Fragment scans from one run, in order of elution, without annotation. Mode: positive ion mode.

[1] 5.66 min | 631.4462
| m/z | rel. int. |
|---|---|
| 89.0611 | 5 |
| 133.0868 | 6 |
| 199.1703 | 100 |
| 200.1744 | 11 |
| 613.4132 | 10 |
| 614.4185 | 3 |
| 631.4454 | 14 |

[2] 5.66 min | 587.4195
| m/z | rel. int. |
|---|---|
| 89.0600 | 5 |
| 133.0858 | 5 |
| 177.1113 | 2 |
| 199.1697 | 100 |
| 200.1731 | 14 |
| 201.1761 | 3 |
| 569.3903 | 16 |
| 570.3935 | 4 |
| 587.4199 | 11 |

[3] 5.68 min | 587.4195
| m/z | rel. int. |
|---|---|
| 89.0602 | 4 |
| 133.0866 | 4 |
| 177.1121 | 2 |
| 199.1699 | 100 |
| 200.1743 | 13 |
| 569.3893 | 15 |
| 570.3921 | 4 |
| 587.4217 | 10 |

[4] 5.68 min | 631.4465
| m/z | rel. int. |
|---|---|
| 89.0597 | 5 |
| 133.0869 | 6 |
| 177.1130 | 2 |
| 199.1701 | 100 |
| 200.1726 | 16 |
| 613.4134 | 12 |
| 614.4207 | 4 |
| 631.4479 | 16 |

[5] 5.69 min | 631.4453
| m/z | rel. int. |
|---|---|
| 89.0604 | 9 |
| 133.0863 | 4 |
| 177.1125 | 3 |
| 199.1702 | 100 |
| 200.1731 | 11 |
| 463.2522 | 3 |
| 613.4176 | 11 |
| 614.4197 | 4 |
| 631.4477 | 18 |

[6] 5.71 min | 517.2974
| m/z | rel. int. |
|---|---|
| 118.0802 | 3 |
| 179.9868 | 2 |
| 184.0749 | 5 |
| 199.1388 | 2 |
| 199.1647 | 3 |
| 221.1351 | 3 |
| 263.2135 | 3 |
| 277.2142 | 2 |
| 319.1325 | 2 |
| 433.3553 | 2 |
| 444.7997 | 3 |
| 459.2959 | 5 |
| 472.1697 | 2 |
| 517.2987 | 100 |

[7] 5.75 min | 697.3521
| m/z | rel. int. |
|---|---|
| 87.0438 | 8 |
| 177.1142 | 17 |
| 199.1696 | 12 |
| 285.1941 | 9 |
| 370.6913 | 7 |
| 371.1607 | 100 |
| 372.1714 | 31 |
| 373.1624 | 14 |
| 463.7400 | 7 |
| 660.3777 | 9 |
| 693.4034 | 11 |
| 694.4104 | 28 |
| 695.4189 | 8 |
| 697.3476 | 21 |

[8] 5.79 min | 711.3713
| m/z | rel. int. |
|---|---|
| 89.0623 | 15 |
| 124.0839 | 22 |
| 133.0878 | 20 |
| 190.1218 | 12 |
| 210.1222 | 16 |
| 259.1181 | 12 |
| 371.1628 | 100 |
| 372.1686 | 16 |
| 385.1787 | 58 |
| 386.1770 | 14 |
| 489.2726 | 11 |
| 531.3089 | 14 |
| 651.3455 | 16 |
| 709.3571 | 22 |

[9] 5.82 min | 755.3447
| m/z | rel. int. |
|---|---|
| 129.0685 | 11 |
| 265.1506 | 10 |
| 575.2960 | 15 |
| 635.3074 | 34 |
| 677.3550 | 9 |
| 693.3343 | 13 |
| 695.3367 | 29 |
| 696.3278 | 16 |
| 751.3642 | 12 |
| 751.4442 | 10 |
| 752.4487 | 11 |
| 753.3637 | 40 |
| 753.4977 | 11 |
| 755.3519 | 100 |

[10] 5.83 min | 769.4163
| m/z | rel. int. |
|---|---|
| 124.0817 | 14 |
| 133.0869 | 13 |
| 149.0520 | 10 |
| 160.0889 | 9 |
| 175.1371 | 26 |
| 291.2229 | 10 |
| 493.0253 | 9 |
| 527.2641 | 25 |
| 587.2795 | 10 |
| 707.3289 | 11 |
| 727.4665 | 10 |
| 767.3454 | 100 |
| 767.4634 | 11 |
| 769.4054 | 23 |

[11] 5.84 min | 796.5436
| m/z | rel. int. |
|---|---|
| 131.0768 | 6 |
| 184.1085 | 6 |
| 184.1247 | 6 |
| 247.2039 | 6 |
| 313.1840 | 6 |
| 452.2199 | 6 |
| 455.3117 | 7 |
| 631.6741 | 6 |
| 677.4158 | 6 |
| 693.0972 | 6 |
| 793.3506 | 6 |
| 793.7657 | 7 |
| 794.4350 | 6 |
| 796.5409 | 100 |

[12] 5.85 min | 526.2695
| m/z | rel. int. |
|---|---|
| 147.1186 | 61 |
| 161.1304 | 29 |
| 203.1819 | 53 |
| 226.9930 | 22 |
| 345.2052 | 57 |
| 404.2517 | 22 |
| 405.2237 | 76 |
| 406.2393 | 26 |
| 463.2583 | 33 |
| 465.2481 | 100 |
| 466.2459 | 31 |
| 523.2891 | 81 |
| 524.2913 | 45 |
| 526.2687 | 63 |

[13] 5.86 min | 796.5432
| m/z | rel. int. |
|---|---|
| 133.0880 | 8 |
| 171.1410 | 7 |
| 175.1180 | 4 |
| 210.1167 | 4 |
| 367.1991 | 5 |
| 371.1568 | 6 |
| 484.7872 | 4 |
| 595.9582 | 4 |
| 737.3322 | 4 |
| 793.4535 | 8 |
| 793.5382 | 4 |
| 794.3263 | 4 |
| 794.7111 | 3 |
| 796.5454 | 100 |

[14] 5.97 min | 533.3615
| m/z | rel. int. |
|---|---|
| 134.1055 | 1 |
| 135.1173 | 2 |
| 193.1210 | 2 |
| 275.2060 | 3 |
| 277.2162 | 1 |
| 277.2642 | 2 |
| 323.8547 | 2 |
| 357.1934 | 1 |
| 395.2661 | 2 |
| 475.2940 | 2 |
| 494.3383 | 2 |
| 502.2907 | 1 |
| 513.3827 | 1 |
| 533.3688 | 100 |

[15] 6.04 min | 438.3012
| m/z | rel. int. |
|---|---|
| 131.0871 | 14 |
| 133.0900 | 9 |
| 155.0069 | 21 |
| 177.1649 | 28 |
| 213.1719 | 11 |
| 266.2899 | 30 |
| 267.2811 | 15 |
| 284.3007 | 13 |
| 319.1898 | 20 |
| 320.1589 | 13 |
| 365.2838 | 12 |
| 379.2073 | 18 |
| 420.2861 | 12 |
| 438.2962 | 100 |

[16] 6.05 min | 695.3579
| m/z | rel. int. |
|---|---|
| 89.0601 | 26 |
| 133.0822 | 15 |
| 161.1310 | 13 |
| 255.2085 | 19 |
| 315.2339 | 32 |
| 457.2686 | 12 |
| 515.2979 | 25 |
| 575.3308 | 12 |
| 578.2972 | 13 |
| 615.3508 | 11 |
| 637.3168 | 37 |
| 693.4230 | 19 |
| 693.4601 | 22 |
| 695.3672 | 100 |

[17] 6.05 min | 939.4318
| m/z | rel. int. |
|---|---|
| 147.1140 | 14 |
| 199.1291 | 12 |
| 386.2318 | 11 |
| 458.2822 | 13 |
| 599.1193 | 19 |
| 600.1246 | 12 |
| 714.9669 | 13 |
| 841.5601 | 10 |
| 879.3916 | 24 |
| 881.4287 | 10 |
| 935.4776 | 15 |
| 935.6016 | 11 |
| 936.6317 | 13 |
| 939.4243 | 100 |

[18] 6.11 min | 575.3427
| m/z | rel. int. |
|---|---|
| 85.1035 | 29 |
| 89.0614 | 74 |
| 115.0771 | 26 |
| 133.0854 | 29 |
| 146.0920 | 28 |
| 147.0795 | 30 |
| 165.0938 | 36 |
| 168.1097 | 31 |
| 177.1140 | 100 |
| 247.2083 | 26 |
| 291.2346 | 33 |
| 305.8766 | 30 |
| 573.3598 | 54 |
| 573.8425 | 30 |

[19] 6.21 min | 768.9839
| m/z | rel. int. |
|---|---|
| 89.0609 | 49 |
| 121.0637 | 14 |
| 133.0857 | 51 |
| 175.0968 | 11 |
| 177.1127 | 26 |
| 221.1408 | 16 |
| 227.2003 | 27 |
| 243.1528 | 13 |
| 247.2050 | 30 |
| 291.2318 | 18 |
| 495.2599 | 11 |
| 766.5059 | 59 |
| 767.0122 | 44 |
| 768.9813 | 100 |

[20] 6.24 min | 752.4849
| m/z | rel. int. |
|---|---|
| 89.0602 | 3 |
| 133.0868 | 4 |
| 177.1130 | 2 |
| 227.2029 | 3 |
| 228.2059 | 2 |
| 247.2059 | 1 |
| 291.2341 | 1 |
| 551.3045 | 3 |
| 749.4499 | 15 |
| 749.9494 | 15 |
| 750.4527 | 6 |
| 750.9556 | 3 |
| 752.4852 | 100 |

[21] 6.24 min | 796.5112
| m/z | rel. int. |
|---|---|
| 89.0608 | 2 |
| 133.0868 | 3 |
| 177.1127 | 1 |
| 227.2021 | 4 |
| 228.2028 | 3 |
| 229.2077 | 1 |
| 595.3301 | 2 |
| 792.5578 | 2 |
| 793.4742 | 11 |
| 793.9786 | 12 |
| 794.4817 | 6 |
| 794.9865 | 2 |
| 796.5108 | 100 |

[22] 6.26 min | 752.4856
| m/z | rel. int. |
|---|---|
| 89.0608 | 2 |
| 133.0868 | 2 |
| 177.1118 | 1 |
| 227.2019 | 2 |
| 228.2039 | 2 |
| 551.3060 | 3 |
| 749.4481 | 5 |
| 749.9504 | 6 |
| 750.4512 | 3 |
| 752.4858 | 100 |

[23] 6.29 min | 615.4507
| m/z | rel. int. |
|---|---|
| 89.0602 | 5 |
| 133.0869 | 6 |
| 177.1126 | 3 |
| 227.2015 | 100 |
| 228.2049 | 16 |
| 597.4207 | 16 |
| 598.4228 | 6 |
| 615.4501 | 19 |

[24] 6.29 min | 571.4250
| m/z | rel. int. |
|---|---|
| 89.0605 | 5 |
| 133.0866 | 4 |
| 177.1124 | 2 |
| 227.2013 | 100 |
| 228.2046 | 15 |
| 553.3959 | 15 |
| 554.3972 | 4 |
| 571.4245 | 10 |

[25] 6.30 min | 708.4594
| m/z | rel. int. |
|---|---|
| 89.0602 | 2 |
| 133.0869 | 2 |
| 227.2018 | 2 |
| 228.2047 | 1 |
| 507.2796 | 3 |
| 705.4233 | 3 |
| 705.9269 | 3 |
| 708.4594 | 100 |

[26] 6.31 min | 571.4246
| m/z | rel. int. |
|---|---|
| 89.0604 | 4 |
| 133.0868 | 4 |
| 227.2017 | 100 |
| 228.2051 | 15 |
| 553.3953 | 14 |
| 554.3964 | 5 |
| 571.4241 | 9 |

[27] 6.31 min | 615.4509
| m/z | rel. int. |
|---|---|
| 89.0601 | 4 |
| 133.0866 | 6 |
| 177.1125 | 2 |
| 227.2014 | 100 |
| 228.2047 | 15 |
| 597.4213 | 13 |
| 598.4272 | 4 |
| 615.4510 | 13 |

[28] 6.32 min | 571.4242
| m/z | rel. int. |
|---|---|
| 89.0598 | 4 |
| 133.0859 | 3 |
| 227.2012 | 100 |
| 228.2047 | 15 |
| 553.3943 | 14 |
| 554.3976 | 5 |
| 571.4241 | 9 |

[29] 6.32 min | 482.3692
| m/z | rel. int. |
|---|---|
| 89.0597 | 3 |
| 133.0873 | 2 |
| 227.2016 | 100 |
| 228.2047 | 16 |
| 465.3435 | 14 |
| 466.3465 | 4 |
| 482.3690 | 7 |

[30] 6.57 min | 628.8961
| m/z | rel. int. |
|---|---|
| 87.0464 | 31 |
| 89.0593 | 71 |
| 121.0622 | 29 |
| 133.0870 | 35 |
| 165.0948 | 28 |
| 247.2023 | 32 |
| 257.2460 | 22 |
| 291.2376 | 24 |
| 451.2376 | 26 |
| 479.2583 | 30 |
| 626.3712 | 28 |
| 626.9220 | 46 |
| 627.0366 | 28 |
| 628.8959 | 100 |

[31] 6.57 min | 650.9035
| m/z | rel. int. |
|---|---|
| 87.0433 | 42 |
| 89.0585 | 28 |
| 133.0870 | 56 |
| 146.0940 | 27 |
| 177.1165 | 48 |
| 249.1329 | 25 |
| 507.2748 | 24 |
| 531.2884 | 26 |
| 647.3427 | 32 |
| 648.3360 | 25 |
| 648.4059 | 45 |
| 648.4384 | 43 |
| 648.9182 | 32 |
| 650.9092 | 100 |

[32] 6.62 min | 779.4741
| m/z | rel. int. |
|---|---|
| 89.0617 | 6 |
| 133.0888 | 5 |
| 210.1180 | 7 |
| 212.1298 | 6 |
| 227.2021 | 21 |
| 228.2002 | 12 |
| 723.3884 | 9 |
| 756.9341 | 6 |
| 775.5288 | 9 |
| 776.4152 | 5 |
| 776.4921 | 9 |
| 776.8070 | 8 |
| 777.4954 | 15 |
| 779.4760 | 100 |

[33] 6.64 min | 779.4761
| m/z | rel. int. |
|---|---|
| 89.0602 | 5 |
| 124.0811 | 3 |
| 133.0904 | 5 |
| 183.1015 | 3 |
| 227.2013 | 8 |
| 227.2298 | 3 |
| 228.2076 | 5 |
| 661.3524 | 4 |
| 723.3875 | 5 |
| 775.5355 | 7 |
| 776.4428 | 5 |
| 776.4898 | 6 |
| 777.4757 | 8 |
| 779.4755 | 100 |

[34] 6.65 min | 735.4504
| m/z | rel. int. |
|---|---|
| 83.0856 | 3 |
| 133.0876 | 3 |
| 177.1139 | 4 |
| 183.1160 | 3 |
| 227.2028 | 8 |
| 437.2700 | 5 |
| 497.2882 | 6 |
| 558.3044 | 3 |
| 655.3624 | 4 |
| 731.4504 | 4 |
| 731.4954 | 7 |
| 732.4849 | 5 |
| 733.4669 | 6 |
| 735.4534 | 100 |

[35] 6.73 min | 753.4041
| m/z | rel. int. |
|---|---|
| 159.1237 | 10 |
| 177.1109 | 19 |
| 307.2649 | 14 |
| 321.2373 | 10 |
| 325.2747 | 12 |
| 513.3263 | 17 |
| 691.4095 | 11 |
| 693.3854 | 20 |
| 694.3882 | 14 |
| 749.4656 | 31 |
| 749.8009 | 11 |
| 750.4803 | 39 |
| 751.4545 | 23 |
| 753.4056 | 100 |

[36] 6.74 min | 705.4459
| m/z | rel. int. |
|---|---|
| 83.0870 | 7 |
| 85.1027 | 5 |
| 89.0591 | 15 |
| 133.0879 | 12 |
| 144.0773 | 6 |
| 177.1149 | 5 |
| 228.2077 | 9 |
| 243.1501 | 5 |
| 611.4052 | 5 |
| 701.4391 | 5 |
| 702.4457 | 6 |
| 702.4940 | 9 |
| 703.4028 | 7 |
| 705.4412 | 100 |

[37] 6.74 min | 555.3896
| m/z | rel. int. |
|---|---|
| 133.0873 | 3 |
| 147.1186 | 4 |
| 227.2014 | 100 |
| 228.2037 | 12 |
| 231.2101 | 8 |
| 255.2329 | 16 |
| 256.2298 | 4 |
| 265.1598 | 3 |
| 433.2577 | 4 |
| 493.2751 | 6 |
| 494.2752 | 4 |
| 553.2966 | 9 |
| 553.3343 | 10 |
| 555.3900 | 13 |

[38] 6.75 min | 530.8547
| m/z | rel. int. |
|---|---|
| 85.1048 | 8 |
| 89.0619 | 7 |
| 117.0567 | 7 |
| 133.0882 | 25 |
| 177.1125 | 13 |
| 232.1278 | 9 |
| 255.2347 | 100 |
| 256.2443 | 8 |
| 457.2770 | 11 |
| 522.3363 | 10 |
| 523.3372 | 9 |
| 528.0640 | 9 |
| 529.2996 | 63 |
| 530.8488 | 11 |

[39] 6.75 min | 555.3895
| m/z | rel. int. |
|---|---|
| 107.0857 | 3 |
| 119.0845 | 4 |
| 124.0832 | 3 |
| 133.0862 | 11 |
| 227.2010 | 100 |
| 228.2073 | 13 |
| 231.2144 | 5 |
| 255.2337 | 14 |
| 256.2330 | 6 |
| 275.1197 | 4 |
| 355.2014 | 4 |
| 509.3684 | 4 |
| 553.3091 | 15 |
| 555.3932 | 13 |

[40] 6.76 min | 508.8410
| m/z | rel. int. |
|---|---|
| 89.0611 | 8 |
| 131.0693 | 6 |
| 133.0858 | 9 |
| 166.0904 | 6 |
| 177.1126 | 6 |
| 227.2022 | 56 |
| 228.2076 | 5 |
| 255.2328 | 100 |
| 256.2360 | 15 |
| 271.1931 | 5 |
| 448.2701 | 5 |
| 465.3477 | 8 |
| 507.2919 | 11 |
| 508.8414 | 17 |

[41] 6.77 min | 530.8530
| m/z | rel. int. |
|---|---|
| 80.0555 | 7 |
| 146.0954 | 10 |
| 177.1148 | 6 |
| 188.1030 | 6 |
| 210.1136 | 6 |
| 255.2332 | 100 |
| 256.2349 | 16 |
| 337.2410 | 11 |
| 457.2437 | 6 |
| 457.2829 | 6 |
| 522.8306 | 8 |
| 528.3961 | 7 |
| 529.3044 | 79 |
| 530.8576 | 8 |

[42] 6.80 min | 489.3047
| m/z | rel. int. |
|---|---|
| 89.0594 | 6 |
| 133.0892 | 5 |
| 155.0991 | 4 |
| 166.0892 | 3 |
| 227.2024 | 6 |
| 233.2270 | 3 |
| 255.2337 | 71 |
| 256.2377 | 7 |
| 293.2465 | 3 |
| 353.2711 | 4 |
| 478.8136 | 4 |
| 486.2781 | 8 |
| 487.3618 | 26 |
| 489.3068 | 100 |

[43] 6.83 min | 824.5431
| m/z | rel. int. |
|---|---|
| 255.2309 | 4 |
| 256.2375 | 3 |
| 595.3319 | 3 |
| 820.5844 | 2 |
| 821.6021 | 1 |
| 824.5436 | 100 |

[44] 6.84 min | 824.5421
| m/z | rel. int. |
|---|---|
| 255.2335 | 4 |
| 256.2358 | 4 |
| 595.3345 | 2 |
| 820.5890 | 2 |
| 821.5906 | 1 |
| 824.5418 | 100 |

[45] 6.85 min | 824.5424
| m/z | rel. int. |
|---|---|
| 255.2300 | 2 |
| 256.2377 | 3 |
| 595.3309 | 2 |
| 820.5898 | 2 |
| 824.5417 | 100 |

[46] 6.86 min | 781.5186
| m/z | rel. int. |
|---|---|
| 779.5128 | 100 |
| 781.5204 | 10 |

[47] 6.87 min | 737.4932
| m/z | rel. int. |
|---|---|
| 735.4868 | 100 |
| 737.4918 | 10 |

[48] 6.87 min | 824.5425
| m/z | rel. int. |
|---|---|
| 255.2328 | 3 |
| 256.2370 | 2 |
| 595.3309 | 2 |
| 820.5974 | 3 |
| 821.5861 | 2 |
| 824.5421 | 100 |

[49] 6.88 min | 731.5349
| m/z | rel. int. |
|---|---|
| 89.0600 | 5 |
| 133.0867 | 6 |
| 177.1121 | 2 |
| 255.2326 | 100 |
| 256.2359 | 19 |
| 713.5045 | 6 |
| 714.5109 | 2 |
| 731.5342 | 16 |

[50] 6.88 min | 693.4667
| m/z | rel. int. |
|---|---|
| 691.4608 | 100 |
| 693.4665 | 10 |

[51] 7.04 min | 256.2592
| m/z | rel. int. |
|---|---|
| 85.0996 | 77 |
| 116.1075 | 93 |
| 149.1360 | 100 |
| 253.8152 | 77 |

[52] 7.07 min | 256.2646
| m/z | rel. int. |
|---|---|
| 83.0874 | 2 |
| 88.0771 | 2 |
| 100.0221 | 2 |
| 102.0916 | 2 |
| 109.1017 | 1 |
| 114.0784 | 1 |
| 116.1090 | 2 |
| 144.1428 | 1 |
| 196.1509 | 2 |
| 214.8971 | 1 |
| 239.0648 | 1 |
| 241.7561 | 2 |
| 244.2548 | 1 |
| 256.2649 | 100 |

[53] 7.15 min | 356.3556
| m/z | rel. int. |
|---|---|
| 75.0256 | 13 |
| 79.0224 | 10 |
| 121.0691 | 7 |
| 135.1201 | 7 |
| 225.1970 | 7 |
| 291.1916 | 7 |
| 313.2926 | 16 |
| 321.3138 | 9 |
| 331.3027 | 37 |
| 332.2993 | 9 |
| 333.2986 | 21 |
| 338.3421 | 100 |
| 339.3434 | 36 |
| 354.3122 | 29 |

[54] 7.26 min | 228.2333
| m/z | rel. int. |
|---|---|
| 83.0874 | 10 |
| 186.9571 | 8 |
| 209.1176 | 5 |
| 228.2345 | 100 |

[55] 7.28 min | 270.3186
| m/z | rel. int. |
|---|---|
| 81.0693 | 20 |
| 85.0939 | 31 |
| 88.0777 | 31 |
| 99.1209 | 24 |
| 125.0957 | 43 |
| 171.1186 | 24 |
| 187.0574 | 21 |
| 228.2366 | 35 |
| 229.2375 | 35 |
| 249.8562 | 26 |
| 270.3147 | 100 |

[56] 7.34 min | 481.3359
| m/z | rel. int. |
|---|---|
| 89.0606 | 26 |
| 91.0763 | 4 |
| 123.1174 | 5 |
| 133.0853 | 13 |
| 137.0960 | 5 |
| 177.1135 | 10 |
| 179.1167 | 5 |
| 221.1377 | 10 |
| 283.2629 | 100 |
| 284.2714 | 12 |
| 340.2117 | 5 |
| 425.7996 | 5 |
| 437.3495 | 5 |
| 479.3387 | 27 |

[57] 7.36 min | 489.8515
| m/z | rel. int. |
|---|---|
| 96.0930 | 9 |
| 133.0887 | 20 |
| 171.1400 | 9 |
| 172.1390 | 7 |
| 221.1404 | 6 |
| 239.2346 | 7 |
| 283.2646 | 100 |
| 284.2688 | 25 |
| 294.2467 | 6 |
| 353.2222 | 7 |
| 482.2546 | 6 |
| 487.3309 | 13 |
| 488.2153 | 6 |
| 488.2977 | 23 |

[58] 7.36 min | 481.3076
| m/z | rel. int. |
|---|---|
| 87.0468 | 3 |
| 89.0624 | 4 |
| 133.0867 | 12 |
| 175.1009 | 3 |
| 177.1120 | 3 |
| 221.1393 | 3 |
| 283.2080 | 2 |
| 283.2644 | 48 |
| 284.2684 | 18 |
| 285.2704 | 2 |
| 323.2696 | 3 |
| 470.3197 | 3 |
| 479.3376 | 7 |
| 481.3066 | 100 |

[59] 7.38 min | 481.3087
| m/z | rel. int. |
|---|---|
| 87.0450 | 3 |
| 89.0602 | 7 |
| 117.0942 | 1 |
| 133.0869 | 7 |
| 175.0955 | 1 |
| 177.1110 | 7 |
| 239.2428 | 2 |
| 283.2643 | 43 |
| 284.2678 | 11 |
| 415.2479 | 2 |
| 419.2176 | 1 |
| 453.3840 | 1 |
| 479.3332 | 3 |
| 481.3078 | 100 |

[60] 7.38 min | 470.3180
| m/z | rel. int. |
|---|---|
| 95.0729 | 6 |
| 95.0824 | 8 |
| 133.0936 | 8 |
| 153.0337 | 6 |
| 235.2017 | 6 |
| 239.2351 | 7 |
| 240.2386 | 5 |
| 262.2047 | 6 |
| 272.1432 | 6 |
| 272.1854 | 8 |
| 283.2628 | 100 |
| 284.2679 | 14 |
| 340.1971 | 6 |
| 382.1757 | 7 |

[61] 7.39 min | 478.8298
| m/z | rel. int. |
|---|---|
| 81.0749 | 4 |
| 87.0494 | 4 |
| 89.0590 | 22 |
| 133.0857 | 8 |
| 155.1488 | 4 |
| 221.1402 | 5 |
| 240.1199 | 4 |
| 255.2295 | 6 |
| 283.2650 | 100 |
| 284.2662 | 13 |
| 327.2902 | 4 |
| 395.2711 | 4 |
| 423.3843 | 4 |
| 464.2441 | 4 |

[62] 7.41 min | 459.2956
| m/z | rel. int. |
|---|---|
| 89.0578 | 7 |
| 102.0694 | 5 |
| 124.0831 | 3 |
| 133.0870 | 25 |
| 175.0982 | 5 |
| 177.1117 | 9 |
| 221.1347 | 5 |
| 239.2428 | 7 |
| 283.2648 | 51 |
| 284.2624 | 12 |
| 456.2956 | 3 |
| 456.3900 | 4 |
| 457.3495 | 20 |
| 459.2921 | 100 |

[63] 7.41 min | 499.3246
| m/z | rel. int. |
|---|---|
| 89.0612 | 6 |
| 95.0863 | 5 |
| 133.0916 | 6 |
| 227.2048 | 5 |
| 239.2353 | 6 |
| 250.1628 | 6 |
| 261.2576 | 5 |
| 283.2633 | 67 |
| 284.2721 | 18 |
| 327.2824 | 5 |
| 439.2187 | 4 |
| 496.3103 | 6 |
| 497.3486 | 5 |
| 499.3248 | 100 |

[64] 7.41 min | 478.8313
| m/z | rel. int. |
|---|---|
| 80.0550 | 4 |
| 81.0716 | 4 |
| 133.0889 | 8 |
| 173.0835 | 4 |
| 177.1126 | 5 |
| 188.1107 | 4 |
| 206.1182 | 4 |
| 255.2312 | 23 |
| 283.2645 | 100 |
| 284.2698 | 16 |
| 285.2714 | 4 |
| 351.2054 | 4 |
| 470.3124 | 9 |
| 470.8198 | 8 |

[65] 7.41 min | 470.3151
| m/z | rel. int. |
|---|---|
| 95.0864 | 17 |
| 123.1229 | 10 |
| 133.0885 | 29 |
| 134.0838 | 8 |
| 144.0791 | 9 |
| 149.1009 | 8 |
| 151.1508 | 12 |
| 261.1840 | 8 |
| 283.2201 | 14 |
| 283.2655 | 100 |
| 284.2641 | 12 |
| 301.1082 | 13 |
| 318.9721 | 14 |
| 375.2180 | 14 |

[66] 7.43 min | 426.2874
| m/z | rel. int. |
|---|---|
| 107.0674 | 92 |
| 145.1058 | 100 |
| 157.0091 | 69 |
| 165.0863 | 72 |
| 167.0738 | 97 |
| 189.0862 | 78 |
| 205.9906 | 72 |
| 240.2524 | 86 |
| 277.2224 | 75 |
| 283.2666 | 83 |
| 293.2021 | 78 |
| 322.3040 | 75 |
| 323.3167 | 83 |
| 423.7641 | 72 |

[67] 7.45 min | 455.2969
| m/z | rel. int. |
|---|---|
| 121.0121 | 8 |
| 222.9613 | 5 |
| 240.2442 | 9 |
| 249.2269 | 5 |
| 283.2640 | 11 |
| 283.3016 | 9 |
| 307.1173 | 7 |
| 327.2081 | 5 |
| 412.2823 | 8 |
| 419.2298 | 5 |
| 423.3648 | 8 |
| 442.3341 | 5 |
| 452.7656 | 6 |
| 455.2989 | 100 |

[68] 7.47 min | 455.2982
| m/z | rel. int. |
|---|---|
| 97.1019 | 6 |
| 133.0840 | 4 |
| 156.9958 | 5 |
| 167.0885 | 4 |
| 175.1192 | 4 |
| 175.1531 | 5 |
| 193.1966 | 6 |
| 194.9463 | 6 |
| 276.2098 | 7 |
| 283.2623 | 11 |
| 422.2199 | 7 |
| 435.3016 | 4 |
| 448.2950 | 6 |
| 455.2977 | 100 |

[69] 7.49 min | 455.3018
| m/z | rel. int. |
|---|---|
| 123.1174 | 7 |
| 132.0990 | 8 |
| 133.0886 | 7 |
| 154.9829 | 9 |
| 180.1082 | 8 |
| 188.0698 | 6 |
| 229.0482 | 9 |
| 231.1671 | 6 |
| 243.2227 | 13 |
| 363.2252 | 8 |
| 377.1421 | 6 |
| 423.2946 | 7 |
| 453.3182 | 6 |
| 455.2998 | 100 |

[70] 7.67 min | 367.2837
| m/z | rel. int. |
|---|---|
| 109.1027 | 7 |
| 199.1699 | 7 |
| 233.2352 | 11 |
| 243.2073 | 7 |
| 247.0148 | 6 |
| 275.2672 | 11 |
| 308.1787 | 6 |
| 365.2071 | 5 |
| 367.2865 | 100 |

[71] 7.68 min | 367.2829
| m/z | rel. int. |
|---|---|
| 85.0817 | 4 |
| 121.0987 | 5 |
| 149.0584 | 5 |
| 182.8949 | 7 |
| 275.2722 | 9 |
| 285.0078 | 18 |
| 295.1977 | 4 |
| 345.9694 | 5 |
| 350.2304 | 7 |
| 365.1400 | 8 |
| 365.1990 | 4 |
| 367.2805 | 100 |

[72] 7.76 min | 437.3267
| m/z | rel. int. |
|---|---|
| 98.9843 | 79 |
| 100.9853 | 2 |
| 109.1045 | 3 |
| 116.9952 | 13 |
| 138.1357 | 2 |
| 163.1498 | 2 |
| 207.0263 | 2 |
| 232.0083 | 2 |
| 264.0843 | 2 |
| 264.2583 | 2 |
| 267.1698 | 6 |
| 268.1710 | 2 |
| 281.1156 | 3 |
| 437.3238 | 100 |

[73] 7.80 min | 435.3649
| m/z | rel. int. |
|---|---|
| 97.0799 | 4 |
| 98.9846 | 100 |
| 116.9957 | 17 |
| 155.0122 | 4 |
| 163.1467 | 3 |
| 179.0055 | 3 |
| 194.9995 | 4 |
| 214.9800 | 3 |
| 227.1945 | 3 |
| 231.2083 | 3 |
| 242.9595 | 3 |
| 267.1660 | 5 |
| 415.3438 | 3 |
| 433.2969 | 9 |

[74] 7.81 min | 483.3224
| m/z | rel. int. |
|---|---|
| 97.1012 | 5 |
| 123.9456 | 3 |
| 180.1003 | 4 |
| 206.1169 | 4 |
| 255.2267 | 3 |
| 284.8230 | 5 |
| 300.9659 | 6 |
| 313.2829 | 8 |
| 330.1995 | 3 |
| 342.3233 | 4 |
| 423.3398 | 3 |
| 465.3651 | 3 |
| 481.2711 | 12 |
| 481.3508 | 100 |

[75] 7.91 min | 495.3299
| m/z | rel. int. |
|---|---|
| 83.0848 | 3 |
| 87.0432 | 3 |
| 89.0612 | 20 |
| 95.0844 | 3 |
| 113.0661 | 3 |
| 133.0858 | 23 |
| 177.1112 | 14 |
| 199.1267 | 8 |
| 311.2954 | 78 |
| 312.2996 | 39 |
| 456.1988 | 3 |
| 457.3414 | 4 |
| 475.3588 | 3 |
| 495.3245 | 100 |

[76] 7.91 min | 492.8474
| m/z | rel. int. |
|---|---|
| 87.0447 | 4 |
| 89.0611 | 18 |
| 98.9852 | 12 |
| 133.0858 | 23 |
| 171.1359 | 4 |
| 177.1145 | 5 |
| 221.1272 | 4 |
| 221.1481 | 4 |
| 227.1977 | 5 |
| 234.1478 | 4 |
| 297.2777 | 6 |
| 311.2955 | 100 |
| 312.3005 | 9 |
| 365.2610 | 4 |

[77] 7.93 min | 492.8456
| m/z | rel. int. |
|---|---|
| 89.0606 | 26 |
| 98.9852 | 4 |
| 133.0858 | 14 |
| 155.1011 | 12 |
| 166.0925 | 4 |
| 171.1357 | 6 |
| 177.1136 | 11 |
| 188.1058 | 4 |
| 267.2834 | 5 |
| 298.2830 | 4 |
| 311.2962 | 100 |
| 312.3047 | 19 |
| 358.6870 | 4 |
| 389.2493 | 4 |

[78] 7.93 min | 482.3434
| m/z | rel. int. |
|---|---|
| 85.1039 | 13 |
| 89.0607 | 7 |
| 97.1029 | 20 |
| 177.1062 | 9 |
| 196.2081 | 7 |
| 227.1960 | 13 |
| 249.0628 | 7 |
| 267.2667 | 22 |
| 268.2712 | 12 |
| 311.2933 | 100 |
| 312.2959 | 18 |
| 313.3008 | 7 |
| 463.4050 | 8 |
| 480.3022 | 11 |

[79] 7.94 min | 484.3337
| m/z | rel. int. |
|---|---|
| 89.0596 | 14 |
| 95.0885 | 6 |
| 103.0431 | 6 |
| 133.0854 | 14 |
| 144.0794 | 12 |
| 166.0916 | 14 |
| 177.1140 | 7 |
| 311.2959 | 100 |
| 312.2988 | 25 |
| 313.3018 | 10 |
| 326.7699 | 6 |
| 481.2979 | 12 |
| 481.3528 | 12 |
| 482.3731 | 13 |

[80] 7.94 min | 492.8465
| m/z | rel. int. |
|---|---|
| 89.0620 | 9 |
| 97.1022 | 4 |
| 98.9842 | 13 |
| 121.0605 | 4 |
| 124.0814 | 4 |
| 133.0884 | 16 |
| 146.0911 | 4 |
| 155.0975 | 4 |
| 177.1117 | 10 |
| 265.1588 | 4 |
| 311.2951 | 100 |
| 312.3015 | 13 |
| 421.2391 | 4 |
| 484.8077 | 4 |

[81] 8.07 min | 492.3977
| m/z | rel. int. |
|---|---|
| 87.0454 | 5 |
| 94.0730 | 7 |
| 157.1206 | 5 |
| 215.1718 | 5 |
| 283.2585 | 6 |
| 311.2979 | 100 |
| 312.2587 | 7 |
| 312.2990 | 26 |
| 353.2782 | 8 |
| 415.0172 | 6 |
| 421.8495 | 6 |
| 472.3449 | 7 |
| 475.3644 | 7 |
| 489.3184 | 5 |

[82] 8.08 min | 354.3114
| m/z | rel. int. |
|---|---|
| 75.0287 | 8 |
| 77.0048 | 13 |
| 80.0211 | 6 |
| 117.0742 | 7 |
| 125.1335 | 5 |
| 184.0746 | 6 |
| 270.2510 | 8 |
| 313.2905 | 26 |
| 331.3052 | 100 |
| 332.2595 | 8 |
| 332.3086 | 11 |
| 338.3509 | 12 |
| 345.2042 | 9 |
| 352.3566 | 6 |

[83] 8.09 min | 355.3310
| m/z | rel. int. |
|---|---|
| 77.0067 | 30 |
| 99.0630 | 22 |
| 111.1171 | 12 |
| 131.0876 | 16 |
| 135.0852 | 11 |
| 147.0839 | 14 |
| 149.0990 | 16 |
| 153.0907 | 14 |
| 301.2708 | 12 |
| 309.3227 | 16 |
| 313.2899 | 29 |
| 331.3022 | 100 |
| 332.3046 | 18 |
| 349.3146 | 31 |

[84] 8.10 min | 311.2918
| m/z | rel. int. |
|---|---|
| 81.0700 | 2 |
| 88.0749 | 4 |
| 143.0797 | 2 |
| 167.1476 | 2 |
| 256.2603 | 2 |
| 268.3060 | 4 |
| 309.2231 | 2 |
| 309.3154 | 2 |
| 311.2948 | 100 |

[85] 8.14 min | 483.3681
| m/z | rel. int. |
|---|---|
| 113.9882 | 5 |
| 117.0682 | 2 |
| 181.1015 | 4 |
| 309.0402 | 3 |
| 328.2174 | 5 |
| 329.3204 | 6 |
| 411.2451 | 3 |
| 413.0406 | 3 |
| 462.3520 | 3 |
| 463.2793 | 5 |
| 467.3924 | 3 |
| 468.3803 | 4 |
| 481.3449 | 9 |
| 483.3667 | 100 |

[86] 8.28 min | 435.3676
| m/z | rel. int. |
|---|---|
| 85.1010 | 7 |
| 98.9845 | 100 |
| 99.0216 | 5 |
| 100.9890 | 6 |
| 164.9871 | 3 |
| 179.0003 | 4 |
| 194.9906 | 5 |
| 196.9934 | 4 |
| 213.0038 | 6 |
| 229.0046 | 6 |
| 311.2901 | 15 |
| 356.1272 | 4 |
| 417.3604 | 4 |
| 433.2975 | 11 |

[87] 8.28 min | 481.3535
| m/z | rel. int. |
|---|---|
| 137.1368 | 49 |
| 162.9075 | 51 |
| 194.1085 | 75 |
| 203.1314 | 36 |
| 218.2168 | 62 |
| 225.2313 | 34 |
| 269.1800 | 53 |
| 272.1620 | 36 |
| 312.3171 | 64 |
| 313.2925 | 100 |
| 392.6830 | 36 |
| 464.3864 | 87 |
| 479.3314 | 32 |

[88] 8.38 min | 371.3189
| m/z | rel. int. |
|---|---|
| 83.0506 | 8 |
| 111.0424 | 10 |
| 129.0538 | 100 |
| 130.0593 | 7 |
| 147.0639 | 18 |
| 149.1002 | 11 |
| 259.1963 | 17 |
| 270.9800 | 7 |
| 287.0063 | 8 |
| 299.0675 | 11 |
| 303.0190 | 7 |
| 304.0059 | 9 |
| 356.0668 | 19 |
| 369.3021 | 8 |

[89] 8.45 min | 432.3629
| m/z | rel. int. |
|---|---|
| 98.9848 | 100 |
| 152.0837 | 7 |
| 165.0899 | 9 |
| 176.0918 | 4 |
| 190.0915 | 6 |
| 191.1082 | 27 |
| 207.1019 | 7 |
| 210.9923 | 5 |
| 213.0068 | 6 |
| 366.2910 | 6 |
| 394.3593 | 5 |
| 429.3087 | 4 |
| 430.4066 | 5 |
| 432.3602 | 23 |

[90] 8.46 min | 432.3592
| m/z | rel. int. |
|---|---|
| 98.9845 | 100 |
| 136.0917 | 3 |
| 162.0949 | 3 |
| 164.0823 | 5 |
| 167.0686 | 6 |
| 191.1090 | 18 |
| 192.1129 | 5 |
| 194.9976 | 4 |
| 198.9902 | 4 |
| 205.1221 | 5 |
| 267.1703 | 5 |
| 372.8026 | 3 |
| 416.3594 | 4 |
| 432.3553 | 19 |

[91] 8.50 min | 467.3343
| m/z | rel. int. |
|---|---|
| 89.0597 | 4 |
| 99.0786 | 4 |
| 119.0866 | 4 |
| 123.1156 | 7 |
| 143.0849 | 4 |
| 177.1648 | 5 |
| 195.1217 | 4 |
| 198.1381 | 6 |
| 202.0211 | 6 |
| 227.1902 | 7 |
| 313.2736 | 4 |
| 342.3013 | 6 |
| 458.9610 | 5 |
| 467.3383 | 100 |

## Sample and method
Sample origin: Homo sapiens
Instrument: maXis impact HD
Material: stool (fecal swab)
Extract: 90% ethanol-water
Method: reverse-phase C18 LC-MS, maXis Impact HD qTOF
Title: American Gut Phase 1 - Metabolomics
Tags: human, stool, fecal, metabolome
